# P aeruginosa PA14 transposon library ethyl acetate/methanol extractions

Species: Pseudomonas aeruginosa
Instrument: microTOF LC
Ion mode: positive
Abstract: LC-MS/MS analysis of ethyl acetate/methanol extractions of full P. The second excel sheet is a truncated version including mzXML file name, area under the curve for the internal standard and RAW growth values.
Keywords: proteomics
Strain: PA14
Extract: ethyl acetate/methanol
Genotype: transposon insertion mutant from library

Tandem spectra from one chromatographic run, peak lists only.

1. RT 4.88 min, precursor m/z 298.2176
98.042 <8>
116.064 <8>
159.068 <254>
160.076 <35>
168.082 <31>
169.089 <18>
172.076 <149>
173.083 <40>
184.076 <203>
185.083 <172>
186.089 <64>
196.080 <15>
198.092 <42>
210.095 <11>
211.097 <12>
258.203 <9>
296.203 <53>
298.218 <1000>

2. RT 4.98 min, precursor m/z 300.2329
159.066 <309>
168.079 <39>
172.076 <270>
173.081 <37>
184.074 <298>
185.082 <186>
186.089 <71>
198.087 <40>
214.123 <25>
228.136 <27>
298.218 <766>
298.344 <24>
300.231 <1000>

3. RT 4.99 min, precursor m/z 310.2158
120.060 <168>
144.046 <187>
146.057 <206>
147.068 <174>
151.186 <129>
153.057 <181>
159.065 <497>
160.066 <206>
172.077 <865>
173.087 <123>
175.067 <497>
183.064 <168>
184.069 <200>
185.076 <316>
186.055 <181>
188.072 <1000>
197.087 <187>
198.093 <510>
199.091 <181>
207.054 <174>
209.086 <174>
210.085 <252>
214.121 <232>
227.094 <135>
228.148 <168>
244.032 <161>
263.856 <200>
271.195 <135>

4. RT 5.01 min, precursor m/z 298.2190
159.067 <217>
160.072 <25>
168.080 <46>
172.076 <161>
173.081 <25>
184.076 <426>
185.082 <231>
186.089 <82>
198.091 <37>
298.218 <1000>

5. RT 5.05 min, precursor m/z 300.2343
159.068 <214>
160.071 <31>
168.080 <14>
172.077 <116>
173.082 <31>
184.074 <110>
185.082 <41>
186.089 <29>
198.090 <15>
298.218 <304>
300.233 <1000>

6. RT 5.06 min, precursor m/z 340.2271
116.046 <100>
142.071 <85>
142.931 <72>
158.059 <266>
159.067 <237>
162.057 <109>
172.075 <510>
175.055 <72>
176.069 <100>
183.065 <87>
184.072 <288>
185.085 <96>
186.066 <76>
196.076 <235>
198.086 <111>
199.092 <78>
214.093 <207>
215.017 <81>
224.103 <74>
230.099 <81>
238.124 <78>
256.137 <113>
282.190 <72>
299.156 <142>
322.215 <81>
324.232 <170>
328.886 <83>
340.226 <1000>

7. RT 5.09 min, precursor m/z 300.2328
70.062 <20>
158.054 <18>
159.068 <220>
160.068 <95>
172.079 <140>
173.083 <16>
177.043 <21>
183.790 <14>
184.074 <173>
185.079 <121>
186.084 <95>
187.065 <18>
188.066 <16>
190.812 <16>
198.087 <15>
199.073 <22>
200.115 <16>
201.063 <26>
202.089 <21>
219.065 <20>
228.129 <13>
240.787 <25>
260.163 <20>
285.165 <13>
298.215 <428>
298.316 <30>
300.233 <1000>

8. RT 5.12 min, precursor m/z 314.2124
85.025 <76>
95.018 <87>
130.066 <51>
138.073 <68>
146.064 <106>
158.053 <57>
159.069 <83>
162.057 <102>
173.071 <53>
174.057 <191>
175.064 <452>
176.064 <74>
177.086 <79>
184.077 <189>
185.080 <64>
186.058 <166>
187.058 <66>
188.070 <433>
202.086 <195>
203.095 <53>
205.096 <89>
216.094 <68>
238.118 <72>
245.102 <185>
263.116 <74>
298.228 <51>
312.216 <119>
314.208 <1000>

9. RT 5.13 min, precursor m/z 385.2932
85.107 <62>
111.119 <91>
163.155 <78>
171.131 <101>
204.066 <121>
288.198 <85>
306.318 <114>
322.319 <98>
324.326 <1000>
325.327 <379>
326.301 <46>
362.390 <82>

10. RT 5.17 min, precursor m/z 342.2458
97.098 <56>
146.057 <62>
159.065 <182>
160.080 <50>
162.061 <46>
172.076 <144>
173.079 <46>
184.075 <104>
188.076 <74>
198.091 <50>
200.115 <86>
201.108 <44>
202.090 <56>
209.086 <46>
211.082 <56>
216.094 <118>
224.103 <50>
228.148 <54>
230.116 <78>
240.134 <52>
242.164 <48>
244.145 <44>
273.173 <40>
296.228 <74>
324.230 <76>
324.359 <62>
340.293 <112>
342.242 <1000>

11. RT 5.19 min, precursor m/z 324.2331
159.068 <211>
160.075 <84>
161.075 <23>
168.081 <30>
172.076 <482>
173.083 <93>
183.070 <62>
184.075 <273>
185.084 <83>
186.089 <59>
196.077 <25>
198.091 <294>
199.099 <67>
200.105 <32>
210.094 <38>
212.109 <24>
214.123 <22>
226.124 <16>
324.233 <1000>

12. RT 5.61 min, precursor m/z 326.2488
70.993 <31>
105.069 <32>
124.949 <35>
145.050 <40>
146.034 <42>
153.018 <49>
158.996 <32>
159.070 <178>
167.039 <67>
168.082 <122>
171.031 <40>
172.074 <82>
184.075 <208>
185.010 <47>
185.085 <141>
186.093 <122>
187.097 <40>
203.093 <37>
207.064 <41>
209.086 <40>
217.041 <31>
225.135 <46>
235.084 <37>
247.089 <36>
249.097 <36>
298.217 <34>
310.347 <32>
326.247 <1000>

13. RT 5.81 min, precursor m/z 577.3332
104.990 <117>
170.057 <54>
215.102 <83>
233.116 <350>
287.192 <103>
295.187 <57>
303.147 <66>
379.166 <1000>
379.876 <68>
380.180 <222>
383.200 <54>
397.176 <83>
407.197 <587>
408.210 <154>
409.189 <88>
429.252 <74>
433.270 <68>
569.328 <83>
577.330 <60>

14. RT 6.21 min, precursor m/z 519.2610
251.040 <199>
266.139 <39>
307.114 <154>
308.116 <43>
363.157 <67>
364.171 <65>
419.208 <61>
476.399 <45>
516.409 <35>
519.258 <1000>

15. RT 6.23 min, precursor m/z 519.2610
201.099 <49>
202.085 <47>
231.065 <66>
251.045 <123>
307.102 <82>
308.107 <91>
363.171 <133>
364.175 <66>
477.269 <55>
519.260 <1000>

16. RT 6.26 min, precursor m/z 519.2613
243.127 <97>
251.046 <69>
252.053 <53>
307.110 <94>
326.129 <83>
363.169 <200>
364.176 <58>
404.206 <81>
419.241 <122>
420.253 <69>
451.306 <89>
519.259 <1000>

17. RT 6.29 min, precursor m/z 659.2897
178.131 <66>
286.124 <99>
296.206 <110>
330.252 <58>
519.261 <61>
564.396 <105>
659.291 <1000>

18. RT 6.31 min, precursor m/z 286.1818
93.058 <137>
147.070 <363>
175.062 <1000>
186.056 <663>
187.059 <237>
188.075 <268>
189.072 <168>
200.070 <174>
201.081 <153>
202.095 <142>
216.094 <100>
272.199 <132>

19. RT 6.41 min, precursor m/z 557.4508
125.141 <51>
172.074 <70>
185.088 <56>
237.975 <53>
270.174 <109>
272.204 <46>
277.222 <111>
299.731 <30>
301.212 <1000>
302.214 <197>
303.223 <79>
304.212 <56>
425.206 <46>
452.416 <44>
457.296 <49>
496.279 <53>
519.273 <53>
539.270 <58>
542.412 <58>

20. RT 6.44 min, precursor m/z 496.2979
150.074 <59>
165.138 <80>
176.052 <64>
193.169 <56>
319.087 <82>
341.253 <61>
364.187 <59>
375.304 <66>
494.547 <45>
496.296 <1000>

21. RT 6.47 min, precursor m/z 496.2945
181.094 <70>
197.114 <70>
221.240 <79>
239.068 <68>
288.186 <61>
358.130 <57>
404.359 <41>
496.292 <1000>

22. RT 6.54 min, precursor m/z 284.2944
70.907 <35>
81.069 <36>
88.072 <41>
91.052 <30>
97.071 <43>
105.068 <34>
107.084 <31>
108.089 <30>
121.081 <41>
142.162 <30>
144.091 <33>
146.057 <40>
155.066 <45>
173.064 <36>
176.069 <44>
177.102 <41>
177.161 <35>
178.070 <43>
180.083 <45>
183.073 <34>
186.054 <118>
188.074 <73>
201.071 <44>
217.905 <39>
226.101 <271>
266.109 <57>
282.156 <106>
284.295 <1000>

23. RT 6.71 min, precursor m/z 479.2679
155.074 <125>
204.102 <72>
218.112 <62>
265.110 <62>
327.223 <128>
339.101 <91>
435.281 <66>
437.278 <84>
456.315 <72>
459.384 <94>
476.443 <81>
477.400 <75>
479.263 <1000>

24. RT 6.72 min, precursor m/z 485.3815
122.095 <79>
243.056 <68>
271.237 <73>
277.105 <56>
329.186 <104>
385.227 <48>
445.258 <54>
482.301 <42>
483.365 <56>
485.382 <1000>

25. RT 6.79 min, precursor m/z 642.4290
85.101 <111>
176.213 <121>
226.952 <92>
239.247 <102>
246.128 <111>
254.295 <69>
255.239 <180>
263.143 <66>
277.160 <79>
283.265 <1000>
284.287 <82>
286.176 <115>
287.203 <95>
288.203 <115>
289.205 <62>
297.184 <66>
311.284 <190>
312.298 <98>
368.447 <62>
410.227 <82>
640.607 <72>
642.424 <413>

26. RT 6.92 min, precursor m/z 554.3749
151.037 <52>
156.076 <56>
226.102 <51>
241.172 <69>
269.153 <52>
274.175 <77>
286.177 <47>
287.289 <67>
296.206 <36>
314.196 <56>
317.314 <54>
326.198 <51>
383.811 <45>
398.116 <37>
399.249 <37>
508.518 <43>
511.469 <36>
526.396 <51>
539.345 <54>
551.327 <129>
552.106 <36>
552.480 <60>
554.376 <1000>

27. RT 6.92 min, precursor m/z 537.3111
95.086 <540>
159.068 <524>
200.945 <508>
208.184 <302>
256.137 <333>
286.180 <1000>
288.197 <460>
317.325 <397>
366.991 <333>
407.261 <381>
421.325 <317>
534.399 <429>
535.335 <317>

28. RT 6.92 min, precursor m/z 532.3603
197.034 <62>
236.072 <80>
236.170 <62>
241.232 <80>
268.212 <60>
270.189 <86>
280.128 <86>
282.287 <80>
329.244 <95>
330.230 <45>
397.226 <74>
402.362 <86>
403.207 <80>
446.255 <65>
469.385 <65>
489.407 <98>
491.444 <57>
528.490 <62>
530.505 <95>
532.361 <1000>

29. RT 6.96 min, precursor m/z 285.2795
146.064 <263>
154.068 <69>
158.058 <97>
159.069 <53>
172.075 <78>
175.066 <410>
176.074 <66>
186.054 <1000>
187.055 <86>
188.076 <75>
201.079 <75>
202.082 <89>
203.087 <50>
215.083 <61>
216.094 <64>
251.123 <61>

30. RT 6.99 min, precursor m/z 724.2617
263.083 <31>
333.031 <34>
359.052 <48>
415.111 <31>
433.111 <35>
627.173 <37>
667.202 <94>
669.199 <44>
683.233 <1000>
684.234 <268>
685.231 <325>
686.234 <64>
721.361 <40>
722.361 <31>

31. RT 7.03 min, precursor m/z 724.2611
333.029 <34>
359.045 <85>
381.069 <34>
399.077 <52>
415.113 <45>
417.106 <33>
549.205 <49>
667.199 <111>
668.203 <72>
669.205 <69>
683.236 <1000>
684.237 <345>
685.232 <426>
686.234 <130>
722.360 <43>

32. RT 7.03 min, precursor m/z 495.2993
355.255 <59>
378.412 <84>
389.906 <51>
392.288 <61>
453.326 <54>
472.319 <74>
492.328 <69>
495.297 <1000>

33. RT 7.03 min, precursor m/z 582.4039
212.140 <75>
242.929 <60>
246.158 <78>
282.277 <60>
296.108 <57>
298.218 <70>
305.126 <52>
329.188 <75>
425.340 <55>
463.343 <65>
516.298 <60>
544.020 <55>
544.392 <50>
575.368 <68>
579.412 <60>
580.434 <55>
582.409 <1000>

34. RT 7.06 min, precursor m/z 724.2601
349.058 <38>
359.053 <60>
403.103 <30>
415.111 <46>
627.173 <58>
667.204 <114>
668.206 <51>
669.193 <34>
683.235 <1000>
684.237 <257>
685.231 <359>
686.244 <112>

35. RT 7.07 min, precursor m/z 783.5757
149.031 <66>
182.195 <63>
190.020 <59>
197.106 <100>
286.178 <77>
288.198 <50>
301.139 <131>
321.313 <59>
330.136 <88>
365.370 <77>
380.199 <52>
389.251 <50>
391.284 <201>
392.275 <102>
393.301 <692>
394.308 <253>
395.311 <57>
400.244 <50>
413.266 <1000>
414.258 <163>
415.290 <93>
417.319 <50>
426.408 <70>
427.254 <54>
449.297 <54>
483.368 <54>
540.457 <95>
780.936 <75>

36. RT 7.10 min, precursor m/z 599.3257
258.147 <25>
260.164 <625>
261.168 <149>
262.165 <24>
569.287 <22>
599.325 <1000>

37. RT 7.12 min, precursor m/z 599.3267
113.103 <10>
221.117 <7>
226.946 <7>
228.148 <8>
253.026 <8>
254.163 <8>
258.162 <7>
259.084 <7>
260.165 <172>
261.170 <20>
262.171 <33>
286.178 <8>
287.171 <7>
288.198 <7>
316.237 <6>
317.122 <9>
369.830 <9>
381.318 <8>
398.371 <7>
409.155 <11>
412.217 <8>
427.300 <7>
443.218 <8>
467.220 <7>
505.271 <9>
528.623 <10>
568.356 <11>
599.327 <1000>

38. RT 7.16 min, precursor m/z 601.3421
599.325 <660>
601.340 <1000>

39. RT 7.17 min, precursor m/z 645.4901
601.340 <1000>
602.342 <499>
603.349 <157>
645.491 <161>

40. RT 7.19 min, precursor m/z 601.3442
136.140 <10>
162.057 <8>
219.173 <10>
226.952 <27>
232.141 <9>
253.066 <12>
259.166 <9>
288.194 <32>
326.175 <9>
329.256 <10>
351.312 <10>
465.347 <9>
505.294 <12>
521.435 <7>
535.414 <10>
548.756 <8>
563.402 <10>
583.338 <8>
598.403 <12>
598.688 <10>
599.323 <98>
601.342 <1000>

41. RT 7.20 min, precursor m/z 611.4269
122.094 <80>
178.079 <47>
217.097 <47>
226.102 <54>
226.946 <44>
268.964 <47>
283.264 <272>
283.799 <47>
284.261 <63>
312.214 <59>
347.143 <80>
355.085 <82>
356.071 <54>
387.165 <44>
390.257 <49>
444.304 <68>
453.271 <44>
471.334 <61>
475.272 <56>
505.303 <66>
568.340 <77>
569.418 <49>
609.329 <49>
609.445 <87>
611.427 <1000>

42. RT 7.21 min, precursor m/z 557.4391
240.915 <59>
245.158 <42>
276.183 <36>
281.195 <47>
302.170 <38>
302.980 <40>
347.071 <36>
347.261 <43>
360.184 <45>
470.365 <33>
514.414 <52>
516.440 <61>
517.353 <64>
518.180 <36>
539.448 <33>
554.531 <38>
554.685 <33>
557.440 <1000>

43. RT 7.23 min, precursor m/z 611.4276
196.149 <96>
217.115 <93>
226.955 <70>
255.230 <151>
256.239 <58>
283.267 <64>
284.282 <55>
285.002 <96>
310.301 <78>
311.290 <75>
312.298 <87>
315.148 <70>
328.227 <72>
336.840 <58>
355.056 <49>
432.134 <87>
441.306 <41>
442.290 <67>
463.340 <70>
530.395 <55>
594.589 <87>
608.342 <67>
609.402 <58>
609.861 <78>
611.422 <1000>

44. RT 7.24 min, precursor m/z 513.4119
83.090 <109>
94.063 <84>
258.150 <53>
270.251 <115>
329.278 <56>
342.172 <56>
378.087 <76>
397.352 <109>
435.254 <62>
443.337 <56>
470.364 <64>
471.342 <56>
473.272 <81>
475.313 <64>
510.327 <59>
511.386 <36>
513.409 <1000>

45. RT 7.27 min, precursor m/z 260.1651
88.126 <337>
118.070 <87>
147.069 <247>
148.066 <69>
161.051 <94>
173.070 <73>
175.062 <1000>
176.059 <111>
186.051 <80>
188.065 <153>
189.080 <90>
243.155 <87>

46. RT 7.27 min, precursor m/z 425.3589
171.013 <123>
197.077 <92>
385.296 <53>
391.275 <64>
407.303 <67>
408.288 <56>
423.326 <432>
425.354 <1000>

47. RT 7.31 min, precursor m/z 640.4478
122.101 <55>
202.103 <84>
232.141 <70>
260.155 <101>
272.162 <72>
275.177 <96>
283.255 <264>
311.307 <145>
347.166 <61>
371.166 <64>
507.325 <64>
590.230 <101>
600.323 <84>
601.339 <78>
638.142 <46>
640.445 <1000>

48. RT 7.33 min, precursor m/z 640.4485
123.103 <88>
186.104 <98>
187.149 <77>
190.170 <98>
260.171 <80>
283.268 <125>
288.208 <103>
311.289 <98>
312.282 <58>
410.213 <50>
429.249 <93>
451.347 <61>
472.207 <88>
538.191 <66>
542.310 <61>
599.343 <127>
638.635 <58>
640.454 <1000>

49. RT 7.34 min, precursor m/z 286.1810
146.066 <100>
147.072 <88>
171.064 <85>
174.054 <50>
175.060 <238>
176.067 <68>
183.065 <53>
186.055 <1000>
187.062 <266>
188.075 <238>
189.064 <55>
198.091 <55>
200.088 <70>
217.098 <58>

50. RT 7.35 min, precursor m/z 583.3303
208.101 <33>
217.107 <31>
275.126 <41>
283.241 <38>
323.184 <42>
330.182 <39>
345.175 <34>
365.211 <44>
401.264 <42>
413.123 <50>
425.378 <36>
441.215 <23>
457.502 <38>
497.295 <134>
498.284 <114>
499.283 <25>
539.329 <106>
540.313 <36>
543.350 <48>
564.532 <36>
580.342 <33>
581.463 <83>
583.329 <1000>

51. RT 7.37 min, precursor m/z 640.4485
182.195 <69>
283.265 <267>
311.297 <90>
312.305 <57>
346.242 <75>
400.027 <111>
439.322 <49>
495.269 <75>
511.255 <54>
586.337 <59>
599.331 <221>
600.323 <198>
638.556 <87>
640.445 <1000>
